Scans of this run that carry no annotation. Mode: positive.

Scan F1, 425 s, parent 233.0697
strong (>30%): 70.9804 96.9964 129.0209 187.0644
medium (5-30%): 115.0522 127.0097 136.9305 140.9166 157.0483 170.9312 170.9622 173.0360 175.0276 181.1003 182.9995 186.9263 191.9438 196.8998 214.9125 215.0154 233.0715
weak (<5%): 57.0694

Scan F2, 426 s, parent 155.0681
strong (>30%): 90.9031 95.0083
medium (5-30%): 76.9968 79.0213 90.9798 92.9919 123.0015 124.9673
weak (<5%): 56.9647 64.9974 74.9279 75.0016 91.0917 102.9959 107.9311 109.0227 110.9734 122.8732 122.9295 127.0553 136.9322

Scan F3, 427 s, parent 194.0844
strong (>30%): 76.0395 194.0816
medium (5-30%): 116.9824 148.9545 161.8883 176.0345
weak (<5%): 61.0382 76.0695 91.0562 130.0027 160.9845 166.0881 175.9184 175.9695 177.0009

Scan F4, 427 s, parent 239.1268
strong (>30%): 120.9830 125.0227 143.0393 151.0392 153.0899 160.9398 174.9551 177.8958 178.8781 184.9575 192.9574 204.0651 220.9004 239.1255
medium (5-30%): 58.9602 165.8789 175.9577 188.9701 189.0479 193.0199 206.9108 206.9544

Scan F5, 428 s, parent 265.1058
strong (>30%): 265.1064
medium (5-30%): 61.0106 74.9323 89.0211 90.0169 117.0518 118.9243 157.0318 160.0033 161.8723 170.9313 173.0362 177.0915 185.0789 186.9928 215.9462 218.8796 218.9037 228.9727 232.9407 246.8943 246.9237

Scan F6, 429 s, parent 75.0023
strong (>30%): 50.9726 75.0027
medium (5-30%): 56.9626 58.0648
weak (<5%): 62.9794

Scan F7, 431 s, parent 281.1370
strong (>30%): 179.1019 198.9299 212.9480 216.9425 223.0975 230.9563 281.1370
medium (5-30%): 80.9460 125.0209 148.9561 199.9306 205.0884 221.1172 226.9640 228.8682 229.8939 230.9066 235.0921 244.8887 254.0073 262.8686 262.9925

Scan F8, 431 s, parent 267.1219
strong (>30%): 209.0800 216.9389 267.1221
medium (5-30%): 123.0408 134.9407 136.9271 161.0954 179.1060 197.9283 212.9444 221.0097 221.1194 230.9547 231.9118 234.9100 248.9159
weak (<5%): 198.9252 204.8909 235.0870 239.0078 249.0996 250.1066

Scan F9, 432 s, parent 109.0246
strong (>30%): 109.0245
medium (5-30%): 76.9271 79.0136 84.9564 92.9837 95.0101 100.9539 106.9434
weak (<5%): 76.9489 76.9949

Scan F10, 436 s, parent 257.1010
strong (>30%): 206.9260 257.1011
medium (5-30%): 68.9850 97.0630 106.0225 125.0418 148.9264 178.9292 192.9385 196.0836 204.9014 209.9374 212.9964 220.8661 224.9079 230.8427
weak (<5%): 86.0744 188.9393 192.9030 193.0042 220.9241 220.9456

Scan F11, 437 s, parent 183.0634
strong (>30%): 101.0583 123.0810 125.0610 136.9326 150.9646 156.9544
medium (5-30%): 85.0323 103.0157 118.9166 119.0065 119.0878 133.0226 134.0261 146.9605 147.0381 153.9331 164.9722 165.0116 165.0496 165.1910 183.0649
weak (<5%): 144.9533

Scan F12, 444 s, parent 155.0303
strong (>30%): 95.0083
medium (5-30%): 60.9869 64.9980 84.9608 90.9031 90.9806 92.9936 106.9526 106.9952 118.9204 123.0049 136.9315
weak (<5%): 58.9528 76.9968 95.0486 96.9708 100.9536 101.0060 119.0074 122.9291 122.9504 124.9645

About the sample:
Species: Mus musculus
Mass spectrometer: 6545 Q-TOF LC/MS
Preparation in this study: BALF extracted with chloroform-methanol-water (1:3:1); LC-MS/MS on Agilent 6545 Q-TOF, Poroshell 120 SB-C18 column (2.1 x 100 mm, 2.7 um), positive electrospray.
Extract: chloroform-methanol-water (1:3:1)
Treatment: IL-4 engineered extracellular vesicles
Health: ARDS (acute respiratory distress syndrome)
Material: bronchoalveolar lavage fluid
Latitude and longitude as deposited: 40.00 N, 83.02 W
Title: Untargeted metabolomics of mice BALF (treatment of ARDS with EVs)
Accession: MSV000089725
